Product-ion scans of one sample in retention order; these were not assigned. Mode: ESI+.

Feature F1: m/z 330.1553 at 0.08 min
high [>33%]: 186.0813; 207.2125; 312.1540. mid [8-33%]: 143.1705; 145.1079; 182.1767; 189.0932; 211.0330; 232.7368; 238.2226; 244.9533; 255.9968; 258.0537; 259.1677; 262.0659; 267.1099; 270.0289; 270.9857; 272.1479; 294.0724; 298.2588; 313.0577.

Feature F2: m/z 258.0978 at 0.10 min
high [>33%]: 223.1302; 241.1546. mid [8-33%]: 67.9185; 125.0277; 140.0450; 149.0482; 166.1925; 168.0622; 173.9083; 184.1087; 185.9905; 190.1828; 195.0291; 198.9141; 199.9452; 201.0251; 202.2124; 215.0138; 215.9169; 216.9893; 217.9443; 239.9340.

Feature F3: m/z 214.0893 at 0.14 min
high [>33%]: 130.0020; 196.1219; 197.2377. mid [8-33%]: 58.0330; 81.0773; 88.0965; 95.0845; 96.9963; 102.1007; 111.0876; 151.9666; 153.9569; 155.1545; 168.0628; 172.8364. low [<8%]: 85.9996; 138.0315.

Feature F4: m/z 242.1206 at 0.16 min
high [>33%]: 182.0184; 224.1114. mid [8-33%]: 142.0190; 165.0844; 183.0879; 199.1373; 211.9924; 214.1575; 225.0534. low [<8%]: 152.0811; 156.9410; 168.1003; 181.1487; 194.1786; 194.8646; 197.8485; 200.1569; 219.1907.

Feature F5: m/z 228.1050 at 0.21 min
high [>33%]: 175.1738; 192.0360; 193.2060. mid [8-33%]: 110.0775; 129.0673; 168.1525; 182.1252; 198.1419. low [<8%]: 111.1158; 123.0748; 186.9482; 193.8287; 209.2401.

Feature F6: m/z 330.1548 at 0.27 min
high [>33%]: 186.0531; 244.9244; 270.1033; 312.3242; 313.2209. mid [8-33%]: 137.1590; 145.0795; 157.0733; 207.1512; 211.1397; 241.1142; 246.9908; 253.8528; 258.1942; 268.3173; 271.0181; 272.1595; 288.8279; 295.1833; 311.3443. low [<8%]: 217.0792; 251.9744.

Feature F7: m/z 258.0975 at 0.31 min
high [>33%]: 183.2215; 184.1950; 212.9604; 240.2739; 241.1936. mid [8-33%]: 59.9822; 169.0786; 198.0880; 199.9483; 200.9401; 202.1511; 214.2635; 216.1136; 216.8565; 217.7831. low [<8%]: 70.9898; 94.9996; 165.1361; 186.8280; 188.0453; 194.0861; 230.2440.

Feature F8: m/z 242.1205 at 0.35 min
high [>33%]: 182.2054; 201.0804; 224.1025; 242.1166. mid [8-33%]: 111.0320; 112.9924; 124.0732; 138.1192; 154.0862; 156.8752; 164.8949; 170.1573; 174.0621; 183.1677; 186.0941; 195.7892; 200.1218; 206.0058; 215.9128; 225.1325. low [<8%]: 82.0932; 83.0222.

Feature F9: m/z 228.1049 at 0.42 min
high [>33%]: 193.1414; 210.2567; 211.1704. mid [8-33%]: 169.0854; 170.1224; 175.0057. low [<8%]: 87.0223; 95.1205; 97.0966; 115.0936; 122.0395; 139.1322; 141.0196; 151.1920; 155.1394; 157.8312; 159.0873; 164.9450; 182.1697; 187.0769; 203.0846; 208.2112.

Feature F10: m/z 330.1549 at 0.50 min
high [>33%]: 145.0151; 186.1599; 258.0407; 270.1961; 313.1432. mid [8-33%]: 207.1660; 210.9935; 245.0155; 256.2154; 270.9513; 272.1447; 273.0430; 274.0281; 284.3148; 287.0963; 287.9192; 289.9158; 293.9261; 298.2313; 311.3096; 312.2468. low [<8%]: 230.1903.

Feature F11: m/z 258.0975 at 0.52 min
high [>33%]: 240.1027; 241.1027. mid [8-33%]: 83.0304; 106.1201; 150.9947; 153.1347; 188.1158; 198.1131; 199.2178; 200.1561; 215.0856; 215.9961; 216.9388; 219.9313; 222.1575; 225.9753. low [<8%]: 67.0487; 173.0789; 181.0780; 185.8869; 241.7586.

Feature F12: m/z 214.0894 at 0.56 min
high [>33%]: 196.0775; 197.1909. mid [8-33%]: 87.9441; 123.1003; 151.1365; 154.0895; 157.0481; 158.0633; 172.0989. low [<8%]: 169.0769; 171.0696; 173.0241; 178.1379; 199.1016.

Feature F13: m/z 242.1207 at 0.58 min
high [>33%]: 157.0516; 182.1046; 214.2107; 224.2164. mid [8-33%]: 85.1113; 120.1392; 160.0795; 164.1407; 181.0934; 198.0777; 201.2112; 206.1695; 207.1940; 225.2829. low [<8%]: 124.1678; 149.1932; 165.1653.

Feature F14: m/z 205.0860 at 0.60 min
high [>33%]: 145.0693; 149.0513. mid [8-33%]: 147.0651; 159.0373; 187.2175. low [<8%]: 62.9636; 134.1388; 169.1632; 176.8736; 188.0456.

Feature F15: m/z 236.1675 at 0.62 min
high [>33%]: 104.0794. mid [8-33%]: 159.1756; 171.1185; 218.2390.

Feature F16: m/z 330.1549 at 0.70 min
high [>33%]: 330.1558. mid [8-33%]: 185.9956; 270.7293; 312.0606. low [<8%]: 145.1527; 186.9991; 207.0608; 238.2330; 244.9024; 248.2274; 252.9855; 254.0466; 255.2762; 258.2408; 267.0376; 269.7124; 272.0390; 273.0590; 286.0451; 289.0010; 294.0803; 313.2179.

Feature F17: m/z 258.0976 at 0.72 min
high [>33%]: 185.9786; 241.1216. mid [8-33%]: 183.0374; 196.9443; 198.0530; 199.0152; 199.9661; 212.1820; 216.9591; 222.8640; 240.2746. low [<8%]: 113.1171; 156.1656; 157.9894; 159.1862; 187.1451; 195.1597; 211.0552; 215.1862; 216.0539.

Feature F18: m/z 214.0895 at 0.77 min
high [>33%]: 112.1127; 158.0086; 177.1434; 197.2276. mid [8-33%]: 81.0851; 98.0227; 100.9952; 146.0878; 156.9458; 167.9259; 171.9767; 172.9733; 186.1043. low [<8%]: 113.1539.

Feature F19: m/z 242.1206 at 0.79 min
high [>33%]: 182.1184; 183.1115; 224.1604; 225.2064. mid [8-33%]: 124.1233; 129.1296; 157.0800; 186.9212; 195.9039; 198.1950; 200.1490; 200.9205; 212.0896; 223.1598. low [<8%]: 122.1612; 146.1534; 156.0492; 207.0671.

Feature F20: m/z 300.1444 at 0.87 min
high [>33%]: 283.1690. mid [8-33%]: 106.8853; 215.0252; 220.8843; 228.1966; 240.0391; 241.0684; 242.1221; 242.8932; 253.8111; 264.0801; 268.2934. low [<8%]: 81.0242; 125.1332; 176.1643; 229.1084; 256.2223; 258.0916.

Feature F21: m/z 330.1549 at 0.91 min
high [>33%]: 186.0229; 207.1635; 269.9370; 270.9815; 312.1669; 313.1538. mid [8-33%]: 145.0789; 187.1258; 198.0687; 213.2199; 244.9776; 255.0872; 256.2690; 258.1275; 271.9911; 293.9492; 295.2522; 300.2941; 302.1755. low [<8%]: 210.9551; 253.1352; 287.9958.

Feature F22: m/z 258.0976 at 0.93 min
high [>33%]: 217.0508; 240.2305; 241.1702. mid [8-33%]: 86.0934; 172.9415; 177.1901; 186.1072; 196.1815; 222.9814; 235.0946. low [<8%]: 103.0852; 131.0339; 147.1573; 156.1320; 168.0020; 214.9583; 216.1926; 219.8941.

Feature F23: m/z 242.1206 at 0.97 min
high [>33%]: 81.0480; 182.1146; 183.0684; 224.2182; 225.1487. mid [8-33%]: 109.0153; 118.0542; 121.0858; 156.9482; 165.1560; 194.0716; 196.1127; 198.2251; 200.1165; 200.8998; 206.2638; 210.2679. low [<8%]: 88.1238; 157.9884; 171.0686; 205.0150; 213.0388.

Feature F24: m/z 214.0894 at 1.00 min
high [>33%]: 86.1008; 128.9285; 137.1005; 142.9989; 157.0377; 168.0326; 169.1502; 173.0209; 179.1419. mid [8-33%]: 81.0012; 117.1029; 124.0112; 135.0031; 139.0074; 151.1360; 158.1544; 172.0544; 191.9306.

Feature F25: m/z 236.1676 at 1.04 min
high [>33%]: 104.0743. mid [8-33%]: 159.0876; 171.1575; 218.1841. low [<8%]: 208.1914; 219.1383.

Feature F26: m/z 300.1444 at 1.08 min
high [>33%]: 241.0512; 282.1805; 283.2646. mid [8-33%]: 168.0362; 211.1271; 212.1070; 215.0316; 232.1287; 242.1997; 256.0502; 258.8176. low [<8%]: 81.1166; 113.0165; 140.1071; 160.0750; 171.1640; 218.0776; 225.2680; 243.1607; 257.0656; 264.0750; 272.2913.

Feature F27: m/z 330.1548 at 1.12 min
high [>33%]: 186.0604; 272.2427; 313.0851. mid [8-33%]: 97.0704; 119.0631; 123.1343; 145.1311; 155.1081; 156.0938; 207.1593; 210.8949; 244.9338; 254.2236; 256.1131; 258.0724; 267.9089; 269.8271; 270.8630; 281.1040; 295.2584; 312.2819. low [<8%]: 266.8179.

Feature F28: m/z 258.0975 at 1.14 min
high [>33%]: 197.9153; 241.1927. mid [8-33%]: 90.0800; 109.1280; 183.1150; 186.1738; 198.9150; 215.9283; 217.0500; 222.2366; 240.0680. low [<8%]: 66.9971; 106.0983; 149.1118; 162.0216; 168.0826; 184.1431; 213.0767; 215.1885; 217.9193; 229.1692; 230.9100.

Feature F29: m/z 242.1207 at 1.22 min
high [>33%]: 81.0155; 182.1472; 206.2232; 214.0937; 224.1177; 225.1942. mid [8-33%]: 57.0743; 107.9889; 142.1346; 144.1786; 151.0916; 165.0654; 170.0830; 178.0551; 183.1576; 188.1579; 196.1402; 197.9105; 200.1245; 200.8693; 207.1363. low [<8%]: 167.1491.

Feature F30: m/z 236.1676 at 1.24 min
high [>33%]: 104.0354. mid [8-33%]: 171.1078; 218.2172. low [<8%]: 105.0095; 159.1188; 178.1892.

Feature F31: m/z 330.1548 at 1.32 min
high [>33%]: 330.1512. mid [8-33%]: 186.0597; 312.2220; 313.2175. low [<8%]: 145.1885; 187.0767; 198.1793; 207.2124; 237.1449; 238.2852; 244.9411; 251.9865; 255.2252; 256.1648; 257.9778; 267.0911; 270.1725; 270.9645; 272.1075; 288.8138; 294.0936; 295.1416.

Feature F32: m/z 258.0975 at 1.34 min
high [>33%]: 198.1129; 223.2092; 239.8250; 241.2501. mid [8-33%]: 177.9884; 182.1081; 186.2172; 197.1979; 199.0022; 199.9333; 205.1086; 212.1990; 214.0088; 215.8268; 224.2856; 230.2578; 233.0435; 241.8937. low [<8%]: 82.9854; 201.1868; 217.0482; 227.0390.

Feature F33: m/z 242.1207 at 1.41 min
high [>33%]: 182.1129; 183.1127; 196.2266; 212.0944; 214.2688; 224.1576. mid [8-33%]: 81.0011; 97.0388; 121.0996; 125.0284; 129.0410; 154.1679; 156.1964; 186.2001; 197.9577; 200.2037; 201.1263; 204.0168; 213.1886; 215.0498. low [<8%]: 206.1170.

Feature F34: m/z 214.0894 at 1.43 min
high [>33%]: 179.1245; 196.1813. mid [8-33%]: 88.1199; 132.0843; 157.8841; 185.1781. low [<8%]: 81.0086; 93.0978; 131.1676; 149.0168; 161.1512; 168.2047; 173.1308.

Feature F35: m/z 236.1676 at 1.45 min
high [>33%]: 104.0435. mid [8-33%]: 159.1367; 171.0891; 218.1204.

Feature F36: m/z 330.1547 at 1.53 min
high [>33%]: 186.1264; 244.9459; 312.3150; 313.2872. mid [8-33%]: 145.1849; 187.1407; 207.1001; 210.9231; 238.2992; 251.9948; 253.2934; 254.1396; 258.2453; 268.2656; 268.9290; 270.1574; 270.9955; 272.2922; 294.0325; 294.8170. low [<8%]: 165.0976; 177.1908.

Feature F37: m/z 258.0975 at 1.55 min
high [>33%]: 200.1294; 239.9906; 241.1163. mid [8-33%]: 128.0831; 136.1619; 180.9376; 184.0818; 185.0092; 197.1531; 199.1296; 214.1353; 215.9073; 217.1007; 220.1642; 230.0822; 235.0627; 255.8661. low [<8%]: 66.9072; 130.1658; 173.1747; 186.1715; 217.8327.

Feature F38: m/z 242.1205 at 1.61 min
high [>33%]: 182.1187; 225.2036. mid [8-33%]: 81.0982; 129.0403; 145.1728; 151.8942; 156.9599; 160.1472; 183.0687; 196.0681; 197.9145; 200.0826; 206.0511; 212.0111; 224.2348. low [<8%]: 122.9020; 136.0670; 156.0730; 200.8541.

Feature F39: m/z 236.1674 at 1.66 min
high [>33%]: 104.0795. mid [8-33%]: 218.1120. low [<8%]: 159.1502.

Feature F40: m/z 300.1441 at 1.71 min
high [>33%]: 282.1902; 283.1627. mid [8-33%]: 168.0905; 211.0578; 214.8869; 219.0811; 238.2077; 239.9934; 240.7572; 258.7886; 264.0669; 265.2124. low [<8%]: 160.1286; 163.0505; 203.8622; 218.0904; 221.2508; 224.2109; 236.2444; 257.9550; 283.9602.

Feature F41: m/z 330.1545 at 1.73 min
high [>33%]: 186.0725; 207.1689; 270.3279; 271.0917; 312.0928; 313.0186. mid [8-33%]: 145.1360; 213.2249; 222.2296; 224.1388; 244.9811; 256.2267; 258.3146; 272.9807; 284.1113; 285.1758; 288.2770; 293.9474; 295.1833; 314.0420. low [<8%]: 169.1994; 303.2062.

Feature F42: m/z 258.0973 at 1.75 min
high [>33%]: 199.0863; 216.9976; 240.1425; 241.1771. mid [8-33%]: 158.9319; 198.0371; 202.2100; 215.1922; 216.0256; 230.0488; 235.0437. low [<8%]: 124.0696; 137.0142; 170.1108; 173.1316; 174.1698; 182.1174; 186.2078; 211.1230; 219.8948; 230.8792; 232.9131.

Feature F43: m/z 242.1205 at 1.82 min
high [>33%]: 182.0569; 183.1779; 200.0686; 224.0566; 225.1405. mid [8-33%]: 81.0577; 142.9777; 156.9283; 166.1223; 168.1710; 184.1869; 198.0545; 214.9806. low [<8%]: 110.0837; 141.0129; 156.1665; 168.9963; 170.1821; 204.9847; 219.0048.

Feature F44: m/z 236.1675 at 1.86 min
high [>33%]: 104.0516. mid [8-33%]: 159.0514; 171.1335; 218.1019. low [<8%]: 219.2020.

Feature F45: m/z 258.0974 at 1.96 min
high [>33%]: 199.0658; 216.8281; 240.2071; 241.1730. mid [8-33%]: 90.0740; 104.1091; 107.1228; 161.1389; 172.1681; 172.8662; 183.2217; 186.0728; 190.2020; 198.1224; 199.9008; 214.1469; 214.8701; 223.1972. low [<8%]: 83.0979; 167.0899; 202.1143; 230.9044.

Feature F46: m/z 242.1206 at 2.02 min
high [>33%]: 182.1436; 198.0312; 224.1862; 225.1746. mid [8-33%]: 57.9484; 80.9743; 98.1139; 136.1108; 156.0376; 164.1114; 170.1034; 183.1831; 205.1702; 207.1354; 215.1884. low [<8%]: 186.1674; 209.1127; 210.1682; 219.0264.

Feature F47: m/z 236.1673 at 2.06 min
high [>33%]: 104.0784. mid [8-33%]: 159.1242; 171.1142; 218.0753. low [<8%]: 131.0316; 175.9542.

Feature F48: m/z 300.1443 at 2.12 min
high [>33%]: 282.0388; 283.1366. mid [8-33%]: 215.0478; 218.9349; 225.1757; 240.1000; 240.9672; 258.2295; 258.9828. low [<8%]: 82.8986; 123.1583; 129.0859; 174.9590; 198.9581; 200.1063; 211.2173; 213.2424; 218.0294; 223.2126; 242.0674; 257.2980; 265.2618.

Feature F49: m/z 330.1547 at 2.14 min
high [>33%]: 145.0943; 186.0976; 207.1608; 258.0832; 270.1126; 312.1544; 313.1285. mid [8-33%]: 186.9955; 210.7736; 217.2228; 267.2378; 269.0591; 271.0879; 273.0478; 285.1642; 285.9730; 288.2884; 289.1559; 295.1788; 311.1938; 321.2142. low [<8%]: 289.8634.

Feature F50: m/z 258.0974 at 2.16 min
high [>33%]: 240.0762; 241.1713. mid [8-33%]: 146.1749; 184.1602; 186.0383; 196.9342; 198.1975; 198.9943; 212.2574; 214.1640; 216.8163; 219.9303; 230.1240; 235.2936. low [<8%]: 105.0049; 109.1499; 142.1317; 158.1176; 205.1003; 222.9256; 231.2727; 248.0685.

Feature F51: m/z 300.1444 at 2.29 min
high [>33%]: 202.0817; 272.0896; 282.1504; 283.1248. mid [8-33%]: 240.2045; 257.1703; 268.1114. low [<8%]: 114.1527; 132.0694; 156.0918; 168.0111; 177.9937; 187.0638; 194.1917; 206.1794; 239.1021; 241.2153; 254.1226; 258.2827; 264.2055; 270.1338; 281.1826.

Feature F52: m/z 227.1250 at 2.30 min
high [>33%]: 114.0589. mid [8-33%]: 209.1208; 210.1366. low [<8%]: 171.2036; 181.0320; 208.2443.

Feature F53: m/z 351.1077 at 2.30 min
high [>33%]: 163.1167; 171.1198; 191.0893; 192.0956; 193.1015; 210.1286. mid [8-33%]: 115.0935; 141.0658; 143.0886; 159.0764; 162.1105; 164.1228; 211.1341; 303.3092; 304.3145. low [<8%]: 133.0839; 134.0903; 165.1270; 172.1232; 190.0837; 194.1066; 305.3195.

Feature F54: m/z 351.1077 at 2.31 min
high [>33%]: 210.1434; 211.1302; 332.2872. mid [8-33%]: 163.1180; 171.1539; 192.0979; 218.1327; 303.3398; 304.3295; 331.3176; 333.2492. low [<8%]: 162.1772; 164.1345; 191.0635; 193.1525; 209.2686; 212.1669; 219.1870; 291.1974; 292.2134; 305.2979; 330.3405.

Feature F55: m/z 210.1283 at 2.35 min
high [>33%]: 192.0957; 193.1020. mid [8-33%]: 106.0862; 150.0552; 150.0852; 151.0915; 191.0896. low [<8%]: 148.1060; 149.0790; 163.1173; 164.1232.

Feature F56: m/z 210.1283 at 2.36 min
high [>33%]: 192.1014; 193.0887. mid [8-33%]: 191.1167. low [<8%]: 150.0053.

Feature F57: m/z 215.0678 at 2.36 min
high [>33%]: 97.0047; 119.0702; 168.0768. mid [8-33%]: 101.0595; 114.0660; 137.0807; 155.0428; 155.1182; 169.0807. low [<8%]: 106.0649; 110.0711; 112.9998; 136.0505; 152.0815; 153.0634; 154.0674; 154.1226; 165.0315; 172.1455; 182.0565; 196.1074; 196.1327.

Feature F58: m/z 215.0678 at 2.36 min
high [>33%]: 119.0826. mid [8-33%]: 83.0916; 97.0992; 101.1065; 165.0220; 197.1557. low [<8%]: 71.0435; 137.1589; 154.1777; 155.0205; 172.1303; 183.0544; 185.0645; 196.2290.

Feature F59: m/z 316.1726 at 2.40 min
high [>33%]: 123.1167; 146.0923; 220.0424; 284.0140; 316.1709. mid [8-33%]: 100.0753; 102.0912; 118.9866; 132.0770; 136.0610; 176.0913; 216.1222; 246.1125; 255.1239; 256.1175; 283.0114; 286.0909; 300.1117; 301.1144. low [<8%]: 104.0711; 124.1115; 190.0318.

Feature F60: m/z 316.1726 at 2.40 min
high [>33%]: 203.0782. mid [8-33%]: 257.0771; 298.2246. low [<8%]: 114.0275; 123.0916; 136.0771; 216.1059; 252.2333; 255.1469; 256.1953; 258.2307; 270.1415; 274.2088; 283.1198; 284.0863; 297.0616; 299.2361.

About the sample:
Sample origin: Homo sapiens
Instrument: LTQ Velos ETD
Preparation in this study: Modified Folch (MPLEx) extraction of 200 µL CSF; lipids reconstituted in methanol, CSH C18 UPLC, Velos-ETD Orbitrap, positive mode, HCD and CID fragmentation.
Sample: material: cerebrospinal fluid; clinical group: reference population (no known metabolic disease); method: lipidomics LC-MS/MS positive mode
Title: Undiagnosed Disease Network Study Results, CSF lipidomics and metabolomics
